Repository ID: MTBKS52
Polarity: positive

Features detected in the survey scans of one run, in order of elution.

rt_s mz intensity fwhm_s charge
928 453.762 2.1e1 4 -
928 718.716 1.9e1 5 -
929 512.504 5.6e1 4 -
929 619.594 3.5e1 5 -
929 603.549 3.0e1 4 -
929 569.566 2.6e1 6 -
929 725.676 1.1e1 4 -
929 111.884 8.7e0 4 -
929 383.273 5.1e1 3 -
929 607.588 4.5e1 3 -
929 523.492 3.7e1 5 -
929 690.668 3.6e1 2 -
929 687.647 2.2e1 10 -
929 515.527 1.3e1 7 -
930 498.490 5.1e1 8 -
930 676.659 4.5e1 7 -
930 586.529 4.4e1 14 -
930 537.511 4.3e1 11 -
930 413.270 3.0e1 4 -
930 700.661 2.9e1 4 -
930 704.689 2.9e1 7 -
930 601.535 2.9e1 5 -
930 143.066 2.6e1 3 -
930 732.727 1.8e1 4 -
930 563.519 4.6e1 5 -
930 549.522 4.4e1 7 -
930 628.569 3.5e1 11 -
930 502.429 1.7e1 9 -
931 674.641 5.3e1 12 -
931 589.540 4.3e1 16 -
931 480.446 3.8e1 11 -
931 670.610 3.5e1 4 -
931 511.504 3.0e1 4 -
931 615.554 3.0e1 8 -
931 500.504 2.6e1 8 -
931 306.889 2.1e1 5 -
931 428.317 1.1e1 5 -
931 512.513 6.0e1 5 -
931 630.581 5.1e1 10 1
931 619.582 3.8e1 3 -
931 647.618 3.6e1 9 -
931 547.491 3.5e1 11 -
931 478.424 2.1e1 8 -
931 689.669 2.1e1 4 -
931 158.962 2.0e1 3 -
931 730.710 1.8e1 6 -
931 585.491 1.6e1 5 -
931 125.970 1.1e1 5 -
932 633.599 3.4e1 4 -
932 142.990 3.1e1 7 -
932 427.296 2.9e1 5 -
932 740.684 1.9e1 7 -
932 458.460 1.8e1 4 -
932 516.429 1.7e1 5 -
932 313.898 1.4e1 4 -
932 667.685 1.4e1 4 -
932 577.552 4.4e1 9 -
932 495.459 2.3e1 7 -
932 671.623 2.3e1 11 -
932 450.383 1.7e1 5 -
932 721.717 1.4e1 4 -
933 666.674 4.7e1 8 -
933 635.622 4.4e1 10 -
933 551.534 4.4e1 4 -
933 535.505 4.2e1 5 -
933 692.679 3.8e1 5 -
933 471.331 3.0e1 3 -
933 101.965 1.3e1 5 -
933 553.549 5.1e1 9 -
933 652.657 5.1e1 4 -
933 563.529 4.7e1 4 -
933 509.475 2.9e1 4 -
933 443.329 1.3e1 4 -
934 632.597 6.3e1 15 -
934 186.979 4.0e1 15 -
934 525.508 4.0e1 6 -
934 623.618 3.7e1 5 -
934 611.619 3.6e1 4 -
934 601.550 3.0e1 5 -
934 708.672 2.8e1 6 -
934 527.528 2.7e1 4 -
934 646.620 6.2e1 16 -
934 607.591 4.6e1 7 -
934 572.509 4.3e1 6 -
934 575.518 4.2e1 5 -
934 688.654 4.1e1 6 -
934 587.520 2.9e1 5 -
934 694.706 2.5e1 7 -
934 712.662 1.8e1 4 -
934 571.472 1.1e1 4 -
934 440.423 1.1e1 4 -
935 141.978 6.3e1 9 -
935 650.651 6.1e1 18 -
935 605.577 4.8e1 12 -
935 623.606 4.0e1 5 -
935 651.639 3.9e1 11 -
935 617.573 3.6e1 4 -
935 649.631 3.4e1 4 -
935 544.485 3.3e1 8 -
935 639.623 3.3e1 7 -
935 142.988 3.1e1 9 -
935 691.676 2.2e1 5 -
935 512.508 5.8e1 3 1
935 579.553 5.1e1 5 -
935 492.448 3.3e1 3 -
935 680.677 3.3e1 9 -
935 466.434 2.1e1 6 -
935 738.680 1.9e1 5 -
935 476.427 1.4e1 3 -
936 614.549 5.0e1 8 -
936 558.496 4.3e1 5 -
936 661.634 3.1e1 11 -
936 713.666 9.1e0 5 -
936 624.629 6.5e1 9 -
936 603.556 3.7e1 5 -
936 504.441 2.5e1 8 -
937 638.647 6.0e1 7 -
937 716.674 3.1e1 3 -
937 115.964 3.1e1 7 -
937 470.464 2.8e1 11 -
937 598.501 2.6e1 6 -
937 481.449 1.5e1 3 -
937 129.984 1.2e1 5 -
937 144.983 6.2e1 4 -
937 494.463 4.9e1 15 -
937 686.632 3.5e1 4 1
937 513.505 2.3e1 4 -
937 383.273 2.3e1 5 -
937 746.734 1.9e1 3 -
937 718.680 1.8e1 4 -
937 103.954 1.8e1 6 -
938 586.527 5.5e1 7 -
938 482.458 4.7e1 15 -
938 672.637 4.1e1 13 -
938 663.643 4.1e1 8 -
938 158.962 2.6e1 3 -
938 452.416 1.7e1 4 -
938 507.262 1.6e1 3 -
938 102.090 1.4e1 4 -
938 136.020 1.2e1 4 -
938 662.651 6.0e1 4 -
938 498.491 5.1e1 6 -
938 482.466 4.2e1 8 -
938 243.879 3.4e1 10 -
938 645.604 2.9e1 7 -
938 471.319 1.9e1 3 -
938 100.952 1.4e1 8 -
938 186.143 1.2e1 4 -
939 660.632 6.5e1 10 -
939 593.573 5.3e1 13 -
939 652.660 4.8e1 6 -
939 617.563 4.0e1 6 -
939 656.608 3.8e1 7 -
939 720.724 2.4e1 3 -
939 456.451 2.1e1 10 -
939 506.464 5.5e1 20 -
939 553.541 5.0e1 7 -
939 600.543 5.0e1 5 -
939 480.440 3.7e1 10 -
940 605.568 5.0e1 2 -
940 523.494 3.6e1 5 -
940 647.605 3.6e1 4 -
940 509.485 3.4e1 9 -
940 670.619 3.3e1 9 -
940 689.674 2.6e1 3 -
940 687.652 2.3e1 5 -
940 760.764 1.7e1 4 -
940 530.459 2.7e1 6 -
940 691.677 2.6e1 3 -
940 478.434 2.1e1 7 -
940 705.711 2.0e1 6 -
940 789.677 1.3e1 4 -
940 758.774 1.2e1 5 -
941 512.504 6.3e1 4 -
941 496.480 6.3e1 41 -
941 662.641 6.1e1 11 -
941 494.458 5.0e1 6 -
941 609.601 4.1e1 6 -
941 642.595 3.7e1 4 -
941 521.475 2.7e1 7 -
941 519.464 1.8e1 5 -
941 575.398 1.5e1 6 -
941 565.538 5.6e1 6 -
941 498.499 5.5e1 12 -
941 575.527 4.7e1 4 -
942 658.612 5.6e1 14 -
942 686.645 3.2e1 5 -
942 165.993 2.2e1 6 -
942 454.439 1.8e1 4 -
942 711.657 1.0e1 3 -
942 551.525 6.2e1 12 -
942 635.611 5.4e1 13 -
942 644.599 5.3e1 13 -
942 666.664 4.3e1 8 -
942 555.559 3.7e1 5 -
942 684.626 3.2e1 6 -
942 495.464 2.8e1 6 -
942 742.706 2.4e1 5 -
943 600.551 4.7e1 7 -
943 702.667 4.0e1 6 -
